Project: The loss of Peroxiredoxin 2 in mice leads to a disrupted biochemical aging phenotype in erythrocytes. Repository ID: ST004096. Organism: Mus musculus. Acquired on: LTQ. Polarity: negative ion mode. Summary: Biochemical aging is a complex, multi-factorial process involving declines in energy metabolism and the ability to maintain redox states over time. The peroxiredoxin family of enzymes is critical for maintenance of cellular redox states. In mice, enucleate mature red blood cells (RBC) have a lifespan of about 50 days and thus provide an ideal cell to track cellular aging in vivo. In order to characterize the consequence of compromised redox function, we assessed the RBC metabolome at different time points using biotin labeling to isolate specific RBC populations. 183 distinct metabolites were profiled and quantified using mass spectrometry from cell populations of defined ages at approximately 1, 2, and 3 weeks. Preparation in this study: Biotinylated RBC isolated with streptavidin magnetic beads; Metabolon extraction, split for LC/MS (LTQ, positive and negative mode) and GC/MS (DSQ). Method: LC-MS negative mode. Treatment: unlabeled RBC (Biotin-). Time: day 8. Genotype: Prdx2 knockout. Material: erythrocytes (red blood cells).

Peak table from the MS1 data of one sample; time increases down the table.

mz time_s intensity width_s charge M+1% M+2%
386.2 341 6.4e3 5 - - -
464.6 341 6.0e3 2 - - -
888.6 341 5.8e3 2 - - -
272.4 341 4.6e3 5 - - -
558.3 341 4.2e3 6 - - -
721.6 341 4.1e3 4 - - -
647.9 342 1.5e4 3 - - -
883.7 342 1.4e4 6 - - -
779.1 342 1.3e4 4 - - -
527.6 342 1.3e4 6 - - -
859.3 342 1.1e4 5 - - -
763.9 342 9.9e3 2 1 35 -
300.3 342 9.0e3 5 - - -
788.8 342 9.0e3 5 - - -
645.6 342 7.8e3 4 - - -
130.2 342 7.6e3 4 - - -
307.3 342 6.8e3 2 - - -
391.2 342 6.5e3 4 - - -
378.4 342 5.6e3 12 - - -
720.7 342 5.3e3 3 - - -
240.1 342 5.1e3 9 - - -
337.3 342 5.0e3 11 - - -
431.5 342 4.8e3 4 - - -
322.3 342 4.5e3 2 - - -
469.2 342 1.5e4 2 1 42 -
222.2 342 1.2e4 5 - - -
859.7 342 1.2e4 4 - - -
268.7 342 1.0e4 4 - - -
424.4 342 8.4e3 7 - - -
883.0 342 8.2e3 3 - - -
471.5 342 7.3e3 4 - - -
505.7 342 6.9e3 5 - - -
593.6 342 6.0e3 7 - - -
535.7 342 5.3e3 4 - - -
263.3 342 5.3e3 4 - - -
477.2 342 5.2e3 2 - - -
642.6 342 5.2e3 2 - - -
889.9 342 5.0e3 6 - - -
457.6 342 4.8e3 4 - - -
458.6 342 4.5e3 3 - - -
493.2 342 4.5e3 2 - - -
822.2 343 9.0e3 5 - - -
393.5 343 8.9e3 5 - - -
463.5 343 6.8e3 2 - - -
271.3 343 1.2e4 41 - - -
402.0 343 1.0e4 5 - - -
354.5 343 8.1e3 3 - - -
722.2 343 7.3e3 5 - - -
888.2 343 6.6e3 3 - - -
395.2 343 6.1e3 4 - - -
427.5 343 5.6e3 7 - - -
570.9 343 4.6e3 3 - - -
673.3 343 4.4e3 6 - - -
426.6 343 4.2e3 4 - - -
506.4 343 1.1e4 4 - - -
805.4 343 7.3e3 12 - - -
638.8 343 6.0e3 15 - - -
422.4 343 5.8e3 4 - - -
442.2 343 5.4e3 4 - - -
433.5 343 5.3e3 6 - - -
388.1 343 5.2e3 4 - - -
584.2 343 4.3e3 4 - - -
555.4 343 4.0e3 4 - - -
398.6 344 1.3e4 6 - - -
399.3 344 1.0e4 6 - - -
225.2 344 1.0e4 13 - - -
864.1 344 8.2e3 9 - - -
562.5 344 6.7e3 3 - - -
366.6 344 6.5e3 6 - - -
264.3 344 3.7e3 12 - - -
262.3 344 3.7e3 7 - - -
289.3 344 3.3e3 2 - - -
796.3 344 2.9e3 3 - - -
326.5 344 1.3e4 8 - - -
168.2 344 1.1e4 26 - - -
296.4 344 8.5e3 12 - - -
142.3 344 8.4e3 7 - - -
606.6 344 7.7e3 2 - - -
822.4 344 7.2e3 5 - - -
707.5 344 6.9e3 6 - - -
674.8 344 5.8e3 4 - - -
197.1 344 5.7e3 6 - - -
408.6 344 5.7e3 4 - - -
382.5 344 5.7e3 5 - - -
854.2 344 4.5e3 2 - - -
716.0 344 4.4e3 3 - - -
484.2 344 4.4e3 3 - - -
335.5 345 1.4e4 3 - - -
786.5 345 1.4e4 8 1 54 -
371.3 345 9.0e3 5 - - -
323.2 345 6.7e3 7 - - -
336.4 345 5.9e3 3 - - -
389.1 345 5.6e3 7 - - -
890.3 345 5.4e3 5 - - -
843.2 345 1.6e4 9 - - -
626.5 345 7.8e3 3 - - -
176.2 345 6.8e3 11 - - -
474.4 345 6.5e3 8 - - -
609.9 345 6.4e3 3 - - -
767.6 345 5.9e3 4 - - -
797.4 345 5.2e3 6 - - -
396.5 345 5.1e3 10 - - -
612.5 345 5.0e3 4 - - -
653.3 345 4.8e3 6 - - -
611.9 345 3.8e3 2 - - -
858.1 345 1.4e4 9 1 62 -
244.2 345 1.3e4 11 - - -
436.4 345 9.2e3 2 - - -
342.6 345 6.8e3 5 - - -
431.4 345 6.7e3 10 - - -
779.6 345 6.6e3 2 1 73 -
687.3 345 4.6e3 4 - - -
795.5 345 4.2e3 3 - - -
557.2 345 4.0e3 6 - - -
563.6 345 3.1e3 4 - - -
693.4 345 3.0e3 3 - - -
294.3 346 8.2e3 3 - - -
386.8 346 6.9e3 4 - - -
554.1 346 6.9e3 3 - - -
806.5 346 6.4e3 4 - - -
902.8 346 5.8e3 4 - - -
610.8 346 5.5e3 3 - - -
556.4 346 5.2e3 3 - - -
268.3 346 3.7e3 4 - - -
709.0 346 1.2e4 6 - - -
236.2 346 1.2e4 8 - - -
375.0 346 9.6e3 8 - - -
564.6 346 9.5e3 7 - - -
512.0 346 9.5e3 1 - - -
197.5 346 7.9e3 4 - - -
393.0 346 7.2e3 3 - - -
507.8 346 6.8e3 9 - - -
291.3 346 6.3e3 8 - - -
260.1 346 4.8e3 9 - - -
644.5 346 4.3e3 3 - - -
216.2 346 4.2e3 14 - - -
523.3 346 4.2e3 3 - - -
827.8 346 3.2e3 3 - - -
207.1 347 1.1e4 16 - - -
595.4 347 9.2e3 7 - - -
507.1 347 8.6e3 3 - - -
732.6 347 7.5e3 17 - - -
235.2 347 7.5e3 9 - - -
498.1 347 7.3e3 3 - - -
521.4 347 6.1e3 6 - - -
483.3 347 5.0e3 5 - - -
263.2 347 4.9e3 6 - - -
435.3 347 3.0e3 6 - - -
372.5 347 1.5e4 8 - - -
813.4 347 1.2e4 9 - - -
313.3 347 1.1e4 6 - - -
840.4 347 1.1e4 4 - - -
871.2 347 1.0e4 4 - - -
399.3 347 9.6e3 3 - - -
609.6 347 6.9e3 4 - - -
499.1 347 5.6e3 5 - - -
455.4 347 4.7e3 8 - - -
827.2 347 4.2e3 2 - - -
373.4 347 1.1e4 6 - - -
422.7 347 1.1e4 4 - - -
383.4 347 8.4e3 2 - - -
723.1 347 7.8e3 4 - - -
232.2 347 7.7e3 16 - - -
731.6 347 7.7e3 12 - - -
384.6 347 6.0e3 3 - - -
881.4 347 5.4e3 4 - - -
780.2 347 5.0e3 7 - - -
677.6 347 4.3e3 4 - - -
308.4 347 3.9e3 9 - - -
642.3 348 1.3e4 2 - - -
497.5 348 9.7e3 6 - - -
394.7 348 6.9e3 8 - - -
305.4 348 6.8e3 14 - - -
467.6 348 6.7e3 4 - - -
877.9 348 5.3e3 4 - - -
807.3 348 5.2e3 6 - - -
542.5 348 4.9e3 3 - - -
705.5 348 4.3e3 4 - - -
380.3 348 4.0e3 3 - - -
894.3 348 3.8e3 3 - - -
299.3 348 1.5e4 20 - - -
886.2 348 1.3e4 2 - - -
561.6 348 1.1e4 12 - - -
482.5 348 8.7e3 5 - - -
596.0 348 5.9e3 5 - - -
156.2 348 5.6e3 8 - - -
690.6 348 5.3e3 8 - - -
237.2 348 5.3e3 10 - - -
218.2 348 5.0e3 7 - - -
693.9 348 3.6e3 4 - - -
368.5 348 3.1e3 3 - - -
863.2 349 1.4e4 12 - - -
849.2 349 7.4e3 4 - - -
690.0 349 6.2e3 6 - - -
607.5 349 5.7e3 6 - - -
360.4 349 5.7e3 11 - - -
676.6 349 5.3e3 3 - - -
588.5 349 4.8e3 4 - - -
878.7 349 4.8e3 7 - - -
630.2 349 4.7e3 3 - - -
